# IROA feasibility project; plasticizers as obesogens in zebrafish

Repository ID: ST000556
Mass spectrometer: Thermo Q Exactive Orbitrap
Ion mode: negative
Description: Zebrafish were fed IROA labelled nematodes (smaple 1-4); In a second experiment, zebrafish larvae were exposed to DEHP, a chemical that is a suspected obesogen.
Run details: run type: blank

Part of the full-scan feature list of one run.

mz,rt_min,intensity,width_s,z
310.917,2.95,1.6e4,4,-
171.910,2.95,1.3e4,2,-
140.981,2.95,1.6e4,2,-
199.937,2.96,1.7e4,1,-
146.009,2.96,1.6e4,1,-
374.912,2.96,2.9e4,4,-
146.966,2.96,1.2e4,5,-
176.952,2.97,1.3e4,1,-
231.955,2.97,1.3e4,4,-
160.918,2.98,1.9e4,2,-
126.944,2.98,1.5e4,1,-
154.974,2.98,1.4e4,5,-
112.989,2.99,1.6e4,3,-
642.858,2.99,1.5e4,2,-
117.016,2.99,1.4e4,3,-
100.985,2.99,2.4e4,2,-
91.995,2.99,1.5e4,3,-
119.947,3.00,1.4e4,3,-
198.894,3.01,2.9e4,1,-
227.900,3.01,1.6e4,2,-
146.966,3.01,9.3e3,4,-
100.988,3.01,8.1e4,14,-
94.980,3.02,1.6e4,2,-
160.842,3.02,1.6e4,2,-
302.899,3.03,2.0e4,5,-
144.945,3.03,2.0e4,1,-
128.959,3.03,1.7e4,2,-
170.921,3.03,1.3e4,1,-
256.902,3.04,2.3e4,4,-
316.947,3.04,1.6e4,1,-
149.009,3.04,1.6e4,1,-
102.949,3.04,1.5e4,4,-
99.020,3.04,1.4e4,2,-
246.971,3.05,3.0e4,2,-
117.114,3.05,1.5e4,4,-
188.913,3.05,7.6e4,325,-
226.928,3.05,1.6e4,1,-
146.010,3.05,1.6e4,2,-
128.035,3.05,1.3e4,2,-
308.914,3.06,2.0e4,7,-
263.939,3.06,2.2e4,3,-
419.906,3.06,1.7e4,2,-
113.035,3.06,8.6e3,4,-
440.885,3.07,2.0e4,4,-
117.019,3.07,1.5e4,4,-
116.949,3.07,1.4e4,5,-
102.020,3.08,1.7e4,2,-
330.922,3.09,2.0e4,5,-
310.917,3.09,1.5e4,4,-
226.928,3.10,1.6e4,1,-
102.949,3.11,1.7e4,4,-
198.894,3.12,2.8e4,3,-
146.966,3.12,9.1e3,5,-
299.859,3.13,1.5e4,2,-
91.093,3.14,1.4e4,4,-
116.851,3.14,1.4e4,5,-
114.984,3.14,1.3e4,3,-
117.115,3.14,1.9e4,2,-
156.962,3.14,2.9e4,10,-
118.951,3.14,1.5e4,3,-
524.862,3.14,1.4e4,9,-
208.917,3.15,3.0e4,6,-
92.025,3.15,1.3e4,3,-
290.933,3.15,2.0e4,3,-
219.949,3.15,1.9e4,2,-
434.869,3.15,1.1e4,9,-
229.963,3.16,2.3e4,2,-
231.932,3.16,1.5e4,1,-
100.988,3.16,7.5e4,2,-
112.989,3.18,2.0e4,2,-
118.966,3.18,1.3e4,7,-
78.958,3.18,2.3e4,9,-
310.917,3.18,1.6e4,9,-
180.900,3.18,1.5e4,5,-
262.893,3.18,1.3e4,2,-
119.947,3.19,1.5e4,4,-
116.035,3.19,1.5e4,6,-
103.999,3.19,1.8e4,2,-
203.983,3.19,1.4e4,2,-
117.017,3.19,1.4e4,5,-
238.877,3.20,2.5e4,1,-
100.988,3.20,7.4e4,5,-
120.002,3.20,1.8e4,4,-
90.980,3.20,8.7e3,4,-
148.944,3.21,1.8e4,3,-
334.877,3.21,1.6e4,2,-
254.884,3.21,1.2e4,9,-
115.999,3.22,2.2e4,3,-
116.949,3.22,1.3e4,10,-
263.939,3.22,2.0e4,1,-
227.900,3.23,1.5e4,2,-
258.971,3.23,1.7e4,3,-
230.975,3.25,1.6e4,5,-
150.983,3.25,1.4e4,6,-
128.035,3.25,1.4e4,1,-
112.989,3.26,2.4e4,4,-
256.902,3.26,2.2e4,4,-
180.899,3.26,1.5e4,2,-
100.988,3.27,8.2e4,9,-
117.019,3.27,1.1e4,2,-
238.878,3.27,2.2e4,3,-
314.906,3.27,1.0e4,2,-
176.952,3.28,1.3e4,7,-
112.990,3.29,1.9e4,5,-
116.949,3.29,1.5e4,3,-
238.914,3.29,1.4e4,1,-
118.951,3.29,1.3e4,5,-
99.020,3.29,1.3e4,2,-
170.921,3.30,1.8e4,4,-
206.972,3.30,1.5e4,2,-
111.020,3.30,1.5e4,3,-
344.880,3.31,1.8e4,4,-
299.859,3.31,1.4e4,7,-
208.938,3.31,9.5e3,6,-
154.974,3.31,1.5e4,2,-
114.984,3.32,1.4e4,8,-
117.016,3.32,1.4e4,20,-
117.019,3.32,1.6e4,3,-
116.950,3.32,1.3e4,3,-
231.955,3.33,1.8e4,2,-
352.931,3.34,2.0e4,2,-
91.995,3.34,1.5e4,3,-
446.899,3.35,1.8e4,4,-
116.949,3.36,1.3e4,6,-
92.007,3.37,7.6e4,76,-
419.906,3.37,8.7e3,16,-
318.829,3.37,1.7e4,2,-
113.035,3.37,1.5e4,3,-
227.900,3.38,8.8e3,8,-
100.985,3.38,2.9e4,4,-
126.944,3.38,1.4e4,5,-
196.941,3.39,1.9e4,2,-
114.989,3.40,2.1e4,3,-
310.931,3.40,2.1e4,1,-
128.035,3.41,1.3e4,3,-
226.928,3.41,1.9e4,4,-
211.981,3.41,1.9e4,2,-
199.936,3.41,1.5e4,3,-
117.019,3.41,1.5e4,4,-
198.894,3.42,2.8e4,3,-
219.893,3.42,2.4e4,3,-
229.915,3.42,1.5e4,2,-
144.992,3.43,1.5e4,3,-
160.918,3.43,2.0e4,7,-
220.948,3.43,9.5e3,3,-
302.898,3.44,2.0e4,3,-
88.901,3.44,7.7e4,1,-
128.959,3.45,1.5e4,3,-
100.988,3.46,8.4e4,7,-
146.966,3.46,1.1e4,10,-
116.949,3.46,1.4e4,4,-
111.020,3.46,1.3e4,10,-
130.014,3.46,3.1e4,5,-
129.976,3.46,8.9e3,3,-
254.884,3.47,1.4e4,2,-
208.938,3.47,1.2e4,3,-
178.884,3.48,1.4e4,11,-
206.972,3.48,1.3e4,3,-
180.900,3.49,1.3e4,2,-
148.954,3.49,4.2e4,297,-
231.978,3.49,2.5e4,1,-
238.877,3.50,2.0e4,2,-
101.007,3.50,1.7e4,3,-
374.912,3.50,2.4e4,3,-
313.945,3.50,1.6e4,1,-
116.035,3.50,1.4e4,9,-
140.981,3.51,1.5e4,4,-
118.966,3.51,1.5e4,3,-
299.859,3.51,8.7e3,3,-
126.944,3.52,1.5e4,3,-
112.004,3.52,1.3e4,13,-
129.976,3.53,1.3e4,2,-
198.918,3.53,1.5e4,2,-
118.992,3.54,2.5e4,55,-
202.951,3.54,1.0e4,3,-
334.877,3.55,1.5e4,1,-
171.020,3.55,1.3e4,3,-
372.901,3.56,1.4e4,1,-
136.932,3.56,1.8e4,3,-
100.988,3.57,7.3e4,4,-
298.916,3.57,2.9e4,2,-
78.958,3.57,2.3e4,9,-
112.989,3.57,1.9e4,1,-
227.900,3.57,8.8e3,5,-
229.963,3.58,1.8e4,1,-
299.859,3.59,1.5e4,1,-
231.955,3.59,1.4e4,2,-
100.988,3.60,6.8e4,3,-
113.035,3.60,1.2e4,3,-
440.884,3.61,1.8e4,1,-
115.015,3.61,2.3e4,5,-
446.899,3.61,1.9e4,4,-
464.908,3.61,1.3e4,2,-
434.869,3.61,8.9e3,4,-
119.947,3.62,1.5e4,2,-
90.980,3.62,1.4e4,11,-
316.947,3.62,1.3e4,4,-
197.940,3.62,1.8e4,2,-
89.076,3.63,5.3e4,2,-
198.894,3.63,3.0e4,2,-
524.863,3.63,1.4e4,8,-
208.937,3.64,1.3e4,2,-
286.933,3.64,2.0e4,2,-
103.999,3.64,1.9e4,2,-
202.950,3.64,1.1e4,1,-
117.019,3.64,8.7e3,2,-
229.915,3.64,1.2e4,4,-
120.002,3.65,1.9e4,1,-
290.933,3.65,1.7e4,1,-
111.020,3.65,1.4e4,2,-
310.917,3.65,1.4e4,10,-
154.946,3.66,1.4e4,1,-
330.922,3.68,2.0e4,1,-
102.949,3.69,1.6e4,3,-
144.945,3.70,2.0e4,1,-
434.867,3.70,1.3e4,1,-
91.093,3.70,8.7e3,1,-
219.893,3.71,2.4e4,2,-
117.114,3.71,1.6e4,1,-
116.950,3.71,1.5e4,2,-
112.989,3.71,1.6e4,2,-
82.971,3.71,1.5e4,1,-
238.914,3.71,1.5e4,4,-
91.995,3.72,1.5e4,9,-
344.880,3.73,1.8e4,2,-
146.010,3.73,1.6e4,4,-
150.983,3.73,9.3e3,14,-
113.035,3.74,1.6e4,1,-
238.878,3.75,2.3e4,1,-
103.999,3.75,1.9e4,1,-
219.949,3.75,1.7e4,4,-
144.992,3.76,1.6e4,2,-
263.939,3.76,2.3e4,6,-
310.917,3.76,1.3e4,7,-
146.966,3.76,1.1e4,4,-
119.947,3.76,1.4e4,2,-
197.940,3.77,2.0e4,4,-
308.930,3.77,1.9e4,3,-
196.941,3.77,1.7e4,3,-
112.004,3.77,1.3e4,3,-
100.988,3.77,7.6e4,19,-
88.975,3.77,3.6e4,2,-
464.910,3.77,1.5e4,2,-
212.966,3.77,1.5e4,1,-
89.076,3.78,6.8e4,2,-
140.980,3.78,1.4e4,7,-
330.922,3.78,2.5e4,3,-
94.980,3.78,1.6e4,2,-
112.989,3.79,1.8e4,2,-
116.949,3.79,1.3e4,5,-
118.992,3.79,2.0e4,8,-
344.880,3.80,2.0e4,2,-
211.981,3.80,1.7e4,2,-
208.938,3.80,9.1e3,2,-
299.859,3.80,1.3e4,5,-
111.020,3.81,1.4e4,2,-
230.975,3.82,2.2e4,3,-
254.884,3.82,1.4e4,3,-
99.019,3.82,9.9e3,2,-
127.015,3.83,2.0e4,3,-
78.958,3.83,2.4e4,4,-
144.991,3.84,1.4e4,5,-
178.884,3.85,1.6e4,1,-
89.076,3.86,7.3e4,2,-
89.024,3.86,3.1e4,3,-
352.905,3.86,1.3e4,2,-
88.901,3.87,7.6e4,2,-
103.999,3.87,1.6e4,4,-
146.010,3.87,1.4e4,5,-
118.966,3.87,1.5e4,2,-
146.966,3.87,1.0e4,2,-
256.903,3.88,2.0e4,5,-
346.888,3.88,1.3e4,2,-
116.949,3.88,1.3e4,4,-
270.917,3.88,1.2e4,6,-
238.877,3.89,2.1e4,2,-
112.989,3.89,1.6e4,4,-
419.905,3.89,1.8e4,2,-
229.963,3.90,2.0e4,2,-
278.980,3.91,3.8e4,53,-
180.900,3.91,1.3e4,7,-
116.949,3.91,1.0e4,7,-
89.076,3.91,5.5e4,2,-
310.931,3.91,2.6e4,8,-
302.899,3.92,2.3e4,6,-
144.945,3.92,2.1e4,2,-
117.019,3.92,1.7e4,1,-
334.877,3.92,1.4e4,5,-
129.976,3.93,1.4e4,5,-
176.952,3.93,1.2e4,2,-
346.888,3.93,1.4e4,1,-
91.995,3.93,1.2e4,4,-
91.026,3.93,1.2e4,9,-
238.877,3.94,2.5e4,4,-
446.900,3.94,1.9e4,3,-
229.916,3.94,1.4e4,9,-
198.894,3.94,2.5e4,3,-
206.972,3.95,1.3e4,6,-
88.901,3.95,6.1e4,2,-
117.016,3.95,1.4e4,2,-
116.035,3.95,1.3e4,6,-
128.035,3.95,1.0e4,20,-
118.992,3.96,2.3e4,14,-
252.907,3.96,1.2e4,3,-
180.999,3.97,2.0e4,2,-
112.004,3.97,1.4e4,2,-
346.888,3.97,1.3e4,2,-
290.933,3.98,1.9e4,6,-
318.828,3.98,1.8e4,2,-
352.931,4.00,1.8e4,3,-
222.936,4.00,2.6e4,5,-
299.859,4.00,1.4e4,2,-
230.975,4.01,2.0e4,3,-
100.988,4.01,7.4e4,4,-
340.937,4.01,2.5e4,7,-
114.984,4.01,1.5e4,3,-
120.002,4.02,2.0e4,1,-
148.943,4.02,1.9e4,5,-
152.958,4.02,1.4e4,4,-
140.980,4.03,1.5e4,4,-
310.917,4.03,1.4e4,4,-
262.893,4.04,1.4e4,5,-
98.024,4.04,2.1e4,1,-
313.945,4.04,1.7e4,1,-
126.944,4.04,1.3e4,2,-
286.934,4.04,2.3e4,3,-
144.945,4.04,1.7e4,2,-
128.959,4.04,1.5e4,5,-
116.035,4.04,1.3e4,8,-
146.966,4.04,1.0e4,5,-
176.953,4.05,1.4e4,4,-
198.917,4.05,1.3e4,5,-
226.928,4.05,1.5e4,2,-
118.987,4.06,5.0e4,250,-
168.926,4.06,8.8e3,14,-
100.988,4.08,7.7e4,4,-
352.931,4.08,1.9e4,1,-
136.932,4.08,1.8e4,2,-
128.035,4.08,1.4e4,3,-
103.999,4.08,9.1e3,4,-
100.988,4.09,7.2e4,2,-
89.024,4.09,3.0e4,16,-
102.020,4.09,1.6e4,1,-
117.015,4.09,1.4e4,3,-
146.010,4.09,1.3e4,3,-
231.955,4.10,1.1e4,4,-
82.971,4.10,1.6e4,8,-
129.976,4.10,1.3e4,3,-
146.966,4.11,9.9e3,2,-
316.947,4.11,1.4e4,2,-
259.876,4.12,3.6e4,8,-
128.010,4.12,1.5e4,2,-
88.901,4.13,8.0e4,2,-
162.839,4.13,1.6e4,2,-
263.939,4.14,1.8e4,3,-
352.931,4.14,2.1e4,2,-
199.937,4.14,1.3e4,1,-
178.884,4.15,1.5e4,3,-
208.937,4.15,1.2e4,6,-
198.917,4.15,9.9e3,4,-
219.893,4.16,1.9e4,6,-
117.017,4.16,1.4e4,11,-
117.019,4.16,1.1e4,3,-
219.949,4.16,1.6e4,3,-
116.949,4.17,1.4e4,1,-
330.922,4.17,2.1e4,2,-
162.988,4.17,1.9e4,8,-
372.901,4.17,8.7e3,9,-
78.958,4.18,2.3e4,12,-
226.928,4.18,1.6e4,1,-
89.076,4.18,6.8e4,5,-
310.917,4.18,1.5e4,3,-
256.955,4.20,5.0e4,274,-
116.035,4.20,1.7e4,4,-
536.897,4.20,1.7e4,1,-
111.020,4.20,1.7e4,1,-
129.976,4.21,9.5e3,7,-
254.884,4.22,1.2e4,4,-
144.991,4.22,1.3e4,4,-
91.026,4.23,1.1e4,20,-
146.966,4.23,1.1e4,17,-
440.884,4.24,2.1e4,3,-
112.989,4.24,1.6e4,1,-
117.115,4.25,1.7e4,1,-
91.093,4.25,1.4e4,2,-
116.850,4.25,1.4e4,3,-
114.984,4.25,1.3e4,5,-
100.988,4.26,8.4e4,26,-
101.007,4.27,1.8e4,4,-
202.950,4.27,1.1e4,10,-
157.979,4.27,2.1e4,2,-
144.945,4.28,2.0e4,1,-
90.980,4.28,1.4e4,10,-
208.937,4.28,1.1e4,3,-
102.949,4.28,1.6e4,4,-
140.980,4.28,1.5e4,2,-
111.020,4.29,1.5e4,2,-
103.999,4.29,1.4e4,4,-
269.854,4.30,1.5e4,2,-
178.957,4.31,2.8e4,8,-
